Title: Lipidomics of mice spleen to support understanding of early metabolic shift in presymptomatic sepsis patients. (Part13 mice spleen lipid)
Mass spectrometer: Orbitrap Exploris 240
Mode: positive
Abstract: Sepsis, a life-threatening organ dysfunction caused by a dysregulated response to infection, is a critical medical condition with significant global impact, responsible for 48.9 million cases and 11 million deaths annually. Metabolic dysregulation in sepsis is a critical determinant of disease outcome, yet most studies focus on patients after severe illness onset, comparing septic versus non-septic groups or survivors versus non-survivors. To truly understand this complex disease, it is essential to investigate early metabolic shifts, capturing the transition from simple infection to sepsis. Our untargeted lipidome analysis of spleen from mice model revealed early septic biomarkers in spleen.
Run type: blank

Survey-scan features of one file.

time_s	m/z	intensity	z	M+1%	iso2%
1197	300.202	6.2e4	-	-	-
1197	259.916	5.4e4	-	-	-
1197	513.843	5.2e4	-	-	-
1197	823.603	6.7e4	-	-	-
1197	682.514	6.4e4	-	-	-
1197	1159.355	5.6e4	-	-	-
1197	573.855	5.5e4	-	-	-
1197	586.417	5.2e4	-	-	-
1197	460.365	4.7e4	-	-	-
1198	760.550	8.9e4	-	-	-
1198	876.640	7.2e4	-	-	-
1198	879.644	5.7e4	-	-	-
1198	229.180	5.1e4	-	-	-
1199	832.607	6.7e4	-	-	-
1199	695.521	5.8e4	-	-	-
1199	869.648	9.5e4	-	-	-
1199	855.971	5.7e4	-	-	-
1199	953.375	5.1e4	-	-	-
1199	1101.813	5.1e4	-	-	-
1199	573.441	5.0e4	-	-	-
1199	262.050	5.0e4	-	-	-
1199	775.690	4.9e4	-	-	-
1199	402.270	4.7e4	-	-	-
1200	934.028	4.8e4	-	-	-
1201	833.607	7.7e4	-	-	-
1201	956.709	6.6e4	-	-	-
1201	256.300	6.1e4	-	-	-
1201	601.472	5.6e4	-	-	-
1201	500.379	5.6e4	-	-	-
1201	798.928	5.5e4	-	-	-
1201	362.369	5.0e4	-	-	-
1201	477.302	4.8e4	-	-	-
1201	542.390	4.6e4	-	-	-
1201	749.549	9.7e4	-	-	-
1201	838.614	7.7e4	-	-	-
1201	762.821	6.3e4	-	-	-
1201	497.424	5.7e4	-	-	-
1201	700.520	5.5e4	-	-	-
1201	665.461	5.2e4	-	-	-
1201	305.157	4.8e4	-	-	-
1201	1091.745	4.7e4	-	-	-
1201	1034.823	4.7e4	-	-	-
1202	788.577	1.1e5	-	-	-
1202	701.408	6.8e4	-	-	-
1202	764.896	5.6e4	-	-	-
1202	413.885	4.7e4	-	-	-
1203	1041.635	5.7e4	-	-	-
1203	607.959	6.8e4	-	-	-
1203	825.604	6.2e4	-	-	-
1203	953.042	5.9e4	-	-	-
1203	732.446	5.4e4	-	-	-
1204	767.562	8.6e4	-	-	-
1204	933.694	8.4e4	-	-	-
1204	565.855	7.1e4	-	-	-
1204	770.564	6.7e4	-	-	-
1204	1071.792	6.5e4	2	124	-
1204	965.714	6.5e4	-	-	-
1204	1130.335	5.8e4	-	-	-
1205	714.528	6.1e4	-	-	-
1205	1076.764	5.6e4	-	-	-
1205	466.374	5.1e4	-	-	-
1205	529.414	4.8e4	-	-	-
1205	844.617	4.8e4	-	-	-
1205	614.409	4.6e4	-	-	-
1205	821.603	8.1e4	-	-	-
1205	699.514	7.0e4	-	-	-
1205	609.881	6.1e4	-	-	-
1205	1100.812	6.1e4	-	-	-
1205	551.345	6.0e4	-	-	-
1205	763.066	5.9e4	-	-	-
1206	643.151	1.0e5	-	-	-
1206	875.318	7.4e4	-	-	-
1206	775.564	7.0e4	-	-	-
1206	705.520	6.2e4	-	-	-
1206	604.456	6.1e4	-	-	-
1206	675.508	5.9e4	-	-	-
1206	894.663	5.8e4	-	-	-
1206	820.602	5.0e4	-	-	-
1207	617.467	8.2e4	-	-	-
1207	891.649	7.1e4	-	-	-
1207	864.635	6.7e4	-	-	-
1207	637.472	4.8e4	-	-	-
1207	803.590	9.9e4	2	56	-
1207	735.537	7.0e4	-	-	-
1207	1043.774	6.3e4	-	-	-
1207	469.296	6.1e4	-	-	-
1207	387.214	5.5e4	-	-	-
1207	634.876	4.6e4	-	-	-
1208	856.305	8.7e4	-	-	-
1208	743.545	6.9e4	-	-	-
1208	789.079	5.8e4	-	-	-
1208	624.848	5.8e4	-	-	-
1208	920.558	5.3e4	-	-	-
1208	559.425	5.3e4	-	-	-
1208	838.613	4.6e4	-	-	-
1209	759.901	1.1e5	3	90	-
1209	760.056	6.6e4	-	-	-
1209	623.804	6.6e4	3	102	-
1209	557.348	6.3e4	-	-	-
1209	842.617	6.1e4	-	-	-
1209	691.506	5.5e4	-	-	-
1209	379.917	5.5e4	-	-	-
1209	893.660	4.7e4	-	-	-
1209	1068.646	4.6e4	-	-	-
1209	1014.252	1.0e5	-	-	-
1209	819.594	6.3e4	-	-	-
1209	585.477	5.6e4	-	-	-
1209	573.359	5.3e4	-	-	-
1209	692.838	5.0e4	-	-	-
1210	1043.273	1.0e5	-	-	-
1210	753.560	9.6e4	-	-	-
1210	1063.784	6.3e4	-	-	-
1210	735.874	5.6e4	-	-	-
1210	1048.802	5.4e4	-	-	-
1210	1080.794	5.2e4	-	-	-
1211	229.109	8.6e4	-	-	-
1211	786.578	7.7e4	-	-	-
1211	585.443	7.4e4	-	-	-
1211	850.623	5.4e4	-	-	-
1211	972.390	5.2e4	-	-	-
1211	291.253	5.2e4	-	-	-
1211	725.530	5.1e4	-	-	-
1211	808.924	5.0e4	-	-	-
1211	818.593	9.0e4	-	-	-
1211	659.514	5.1e4	-	-	-
1212	984.727	1.0e5	-	-	-
1212	220.003	7.5e4	-	-	-
1212	740.884	6.4e4	-	-	-
1212	541.450	6.1e4	-	-	-
1212	835.617	5.8e4	-	-	-
1212	953.041	5.5e4	-	-	-
1213	821.605	7.4e4	-	-	-
1213	603.453	5.7e4	-	-	-
1213	862.621	5.2e4	-	-	-
1213	793.916	7.5e4	-	-	-
1213	595.372	7.4e4	-	-	-
1213	571.429	7.1e4	-	-	-
1213	614.449	5.8e4	-	-	-
1213	584.358	5.5e4	-	-	-
1214	832.607	8.7e4	-	-	-
1214	767.563	6.8e4	-	-	-
1214	735.537	5.6e4	-	-	-
1214	232.092	4.9e4	-	-	-
1215	757.555	6.9e4	-	-	-
1215	723.582	6.1e4	-	-	-
1215	615.454	5.8e4	-	-	-
1215	549.918	5.2e4	-	-	-
1215	551.346	4.8e4	-	-	-
1215	520.395	4.6e4	-	-	-
1215	731.535	1.2e5	-	-	-
1215	799.590	7.7e4	-	-	-
1215	612.374	7.4e4	-	-	-
1215	604.456	7.1e4	-	-	-
1215	956.710	6.4e4	-	-	-
1215	496.385	5.9e4	-	-	-
1215	492.884	5.2e4	-	-	-
1215	251.000	5.0e4	-	-	-
1215	568.348	4.9e4	-	-	-
1215	785.578	4.8e4	-	-	-
1216	796.583	7.5e4	-	-	-
1216	779.581	5.9e4	-	-	-
1216	682.514	5.1e4	-	-	-
1216	587.868	5.1e4	-	-	-
1216	300.202	4.9e4	-	-	-
1216	847.619	9.3e4	-	-	-
1216	953.582	8.1e4	-	-	-
1216	305.303	6.1e4	-	-	-
1216	920.558	5.4e4	-	-	-
1217	688.520	8.0e4	-	-	-
1217	499.816	5.6e4	-	-	-
1217	631.393	5.6e4	-	-	-
1217	305.157	5.0e4	-	-	-
1217	754.553	5.0e4	-	-	-
1217	245.128	4.6e4	-	-	-
1218	569.434	1.1e5	-	-	-
1218	759.673	7.1e4	-	-	-
1218	508.457	5.5e4	-	-	-
1218	934.681	7.5e4	-	-	-
1219	983.716	7.3e4	-	-	-
1219	743.546	6.4e4	-	-	-
1219	237.083	5.6e4	-	-	-
1219	972.388	5.4e4	-	-	-
1220	1101.815	5.6e4	-	-	-
1220	659.514	4.7e4	-	-	-
1220	720.539	1.2e5	-	-	-
1220	834.617	6.5e4	-	-	-
1220	714.529	6.3e4	-	-	-
1220	534.283	5.6e4	-	-	-
1220	717.522	5.5e4	-	-	-
1220	798.927	5.4e4	-	-	-
1220	745.879	5.3e4	-	-	-
1220	818.277	4.9e4	-	-	-
1220	284.910	4.8e4	-	-	-
1221	791.589	1.1e5	-	-	-
1221	719.535	8.3e4	-	-	-
1221	830.609	6.4e4	-	-	-
1221	755.553	6.2e4	1	69	-
1221	402.358	5.9e4	-	-	-
1221	788.683	4.8e4	-	-	-
1222	898.168	1.0e5	-	-	-
1222	749.548	1.0e5	-	-	-
1222	675.508	7.8e4	-	-	-
1222	833.606	6.1e4	-	-	-
1222	607.960	6.0e4	-	-	-
1222	673.414	5.7e4	-	-	-
1222	701.408	5.6e4	-	-	-
1222	663.166	5.4e4	-	-	-
1222	757.648	5.1e4	-	-	-
1222	408.919	4.9e4	-	-	-
1222	1063.785	4.7e4	-	-	-
1222	243.942	1.9e5	-	-	-
1222	840.625	8.4e4	-	-	-
1222	311.930	6.7e4	-	-	-
1222	848.628	6.5e4	-	-	-
1222	573.359	5.9e4	-	-	-
1222	754.061	5.9e4	-	-	-
1222	300.202	5.4e4	-	-	-
1222	1011.675	4.7e4	-	-	-
1223	817.609	1.5e5	-	-	-
1223	742.674	5.8e4	-	-	-
1223	699.514	5.5e4	-	-	-
1223	793.578	5.0e4	-	-	-
1224	477.302	7.5e4	-	-	-
1224	784.574	6.9e4	-	-	-
1224	469.295	6.5e4	-	-	-
1224	229.180	5.2e4	-	-	-
1224	474.380	4.6e4	-	-	-
1224	876.636	8.2e4	-	-	-
1224	1048.803	7.0e4	-	-	-
1224	775.566	6.7e4	-	-	-
1224	908.668	6.0e4	-	-	-
1224	981.597	5.6e4	-	-	-
1224	691.506	5.5e4	-	-	-
1225	578.437	8.7e4	-	-	-
1225	765.062	7.6e4	-	-	-
1225	257.197	4.9e4	-	-	-
1226	673.494	6.9e4	-	-	-
1226	875.987	6.4e4	-	-	-
1226	615.454	5.4e4	-	-	-
1226	249.185	4.7e4	-	-	-
1226	868.646	1.2e5	-	-	-
1226	724.043	1.2e5	-	-	-
1226	934.028	7.7e4	-	-	-
1226	557.446	6.1e4	-	-	-
1226	706.523	4.6e4	-	-	-
1227	751.557	9.9e4	-	-	-
1227	859.629	9.0e4	-	-	-
1227	663.166	7.0e4	-	-	-
1227	965.714	6.3e4	-	-	-
1227	335.125	5.0e4	-	-	-
1228	721.207	1.2e5	-	-	-
1228	914.347	1.1e5	-	-	-
1228	1130.335	7.6e4	-	-	-
1228	761.554	5.6e4	-	-	-
1228	1068.648	5.2e4	-	-	-
1228	993.741	6.6e4	-	-	-
1228	1021.701	5.8e4	-	-	-
1228	549.918	5.7e4	-	-	-
1228	972.721	5.3e4	-	-	-
1228	692.836	5.3e4	-	-	-
1228	804.085	5.2e4	-	-	-
1228	551.345	5.1e4	-	-	-
1228	584.358	5.1e4	-	-	-
1228	821.606	4.7e4	-	-	-
1228	745.456	4.7e4	-	-	-
1229	730.534	9.9e4	-	-	-
1229	789.078	9.9e4	-	-	-
1229	835.618	6.8e4	-	-	-
1229	992.069	6.6e4	-	-	-
1229	568.348	6.5e4	-	-	-
1229	601.472	5.3e4	-	-	-
1229	824.605	5.3e4	-	-	-
1229	775.690	5.3e4	-	-	-
1229	746.044	5.1e4	-	-	-
1229	952.704	4.9e4	-	-	-
1229	595.372	4.7e4	-	-	-
1230	232.897	8.9e4	-	-	-
1230	726.532	7.5e4	-	-	-
1230	760.229	6.5e4	-	-	-
1230	1071.792	6.4e4	-	-	-
1230	786.576	6.4e4	-	-	-
1230	953.376	5.5e4	-	-	-
1230	603.453	4.7e4	-	-	-
1230	746.561	7.6e4	-	-	-
1230	1076.764	6.7e4	-	-	-
1230	333.300	6.4e4	-	-	-
1230	675.759	5.9e4	-	-	-
1230	631.393	5.7e4	-	-	-
1230	427.267	5.5e4	-	-	-
1230	891.648	5.2e4	-	-	-
1230	516.374	5.1e4	-	-	-
1230	833.509	4.9e4	-	-	-
1230	659.480	4.6e4	-	-	-
1231	573.854	6.2e4	-	-	-
1231	888.650	5.4e4	-	-	-
1232	436.261	6.0e4	-	-	-
1232	1158.854	5.5e4	-	-	-
1232	861.631	5.2e4	-	-	-
1232	983.715	7.1e4	-	-	-
1232	1008.730	5.6e4	-	-	-
1233	760.549	8.2e4	-	-	-
1233	864.636	6.9e4	-	-	-
1233	833.108	5.2e4	2	133	-
1233	659.514	4.7e4	-	-	-
1234	483.408	9.9e4	-	-	-
1234	301.141	8.3e4	-	-	-
1234	794.581	6.4e4	1	76	-
1234	508.457	5.3e4	-	-	-
1234	579.362	5.3e4	-	-	-
1234	672.527	5.0e4	-	-	-
1234	979.763	4.9e4	-	-	-
1234	734.528	4.8e4	-	-	-
1234	743.546	8.1e4	-	-	-
1234	894.662	7.5e4	1	74	-
1234	571.430	6.3e4	-	-	-
1234	909.555	6.1e4	-	-	-
1235	985.730	1.1e5	-	-	-
1235	716.858	5.8e4	-	-	-
1235	537.535	5.7e4	-	-	-
1235	595.372	5.3e4	-	-	-
1236	1013.750	8.4e4	-	-	-
1236	793.578	7.8e4	-	-	-
1236	780.574	7.8e4	-	-	-
1236	1101.315	7.7e4	-	-	-
1236	834.617	7.5e4	-	-	-
1236	1072.793	5.8e4	-	-	-
1236	237.083	5.6e4	-	-	-
1236	684.203	5.2e4	-	-	-
1236	748.050	7.4e4	-	-	-
1236	573.359	7.0e4	-	-	-
1236	876.638	6.9e4	-	-	-
1236	675.509	6.6e4	-	-	-
1236	991.735	6.2e4	-	-	-
1236	799.589	5.7e4	-	-	-
1236	905.659	5.0e4	-	-	-
1237	666.002	1.1e5	-	-	-
1238	767.064	9.0e4	-	-	-
1238	838.614	6.8e4	-	-	-
1238	821.604	5.9e4	-	-	-
1238	279.179	5.6e4	-	-	-
1238	765.226	4.8e4	-	-	-
1238	914.678	6.9e4	-	-	-
1238	997.696	5.1e4	-	-	-
1239	631.393	7.2e4	-	-	-
1239	746.044	7.1e4	-	-	-
1239	485.388	4.9e4	-	-	-
1239	379.305	4.8e4	-	-	-
1239	413.885	4.8e4	-	-	-
1239	218.920	1.2e5	-	-	-
1239	798.595	9.4e4	-	-	-
1239	758.222	8.0e4	-	-	-
1239	875.986	6.8e4	-	-	-
1239	777.074	6.6e4	-	-	-
1239	865.528	6.0e4	-	-	-
1239	920.558	5.4e4	-	-	-
1240	673.493	5.7e4	-	-	-
1240	551.345	5.3e4	-	-	-
1241	294.939	1.4e5	-	-	-
1241	895.664	8.4e4	-	-	-
1241	755.552	8.3e4	-	-	-
1241	604.790	7.9e4	-	-	-
1241	757.556	7.3e4	-	-	-
1241	701.409	6.4e4	-	-	-
1242	779.578	8.9e4	-	-	-
1242	952.705	6.6e4	-	-	-
1242	220.039	5.8e4	-	-	-
1242	298.347	5.3e4	-	-	-
1242	623.804	9.1e4	3	86	-
1242	895.000	7.5e4	-	-	-
1242	820.602	7.2e4	-	-	-
1242	849.628	6.3e4	-	-	-
1242	1048.803	5.8e4	-	-	-
1243	856.305	1.0e5	3	82	-
1243	753.562	9.2e4	-	-	-
1243	759.900	8.7e4	-	-	-
1243	996.604	8.2e4	-	-	-
1243	636.981	8.2e4	-	-	-
1243	840.624	7.6e4	-	-	-
1243	643.150	7.4e4	-	-	-
1243	754.554	6.6e4	-	-	-
1243	981.597	6.5e4	-	-	-
1243	1076.763	5.3e4	-	-	-
1243	363.311	5.0e4	-	-	-
1243	908.662	8.4e4	-	-	-
1243	898.668	7.7e4	-	-	-
1243	789.078	6.0e4	-	-	-
1243	792.087	5.3e4	-	-	-
1243	609.881	5.0e4	-	-	-
1243	237.083	5.0e4	-	-	-
1243	695.520	5.0e4	-	-	-
1244	818.594	1.1e5	-	-	-
1244	927.689	7.8e4	-	-	-
1244	801.587	7.4e4	-	-	-
1244	379.917	6.1e4	-	-	-
1244	1010.746	4.8e4	-	-	-
1244	427.267	4.7e4	-	-	-
1245	662.498	1.1e5	-	-	-
1245	734.529	7.3e4	-	-	-
1245	767.563	1.2e5	-	-	-
1245	836.623	8.4e4	-	-	-
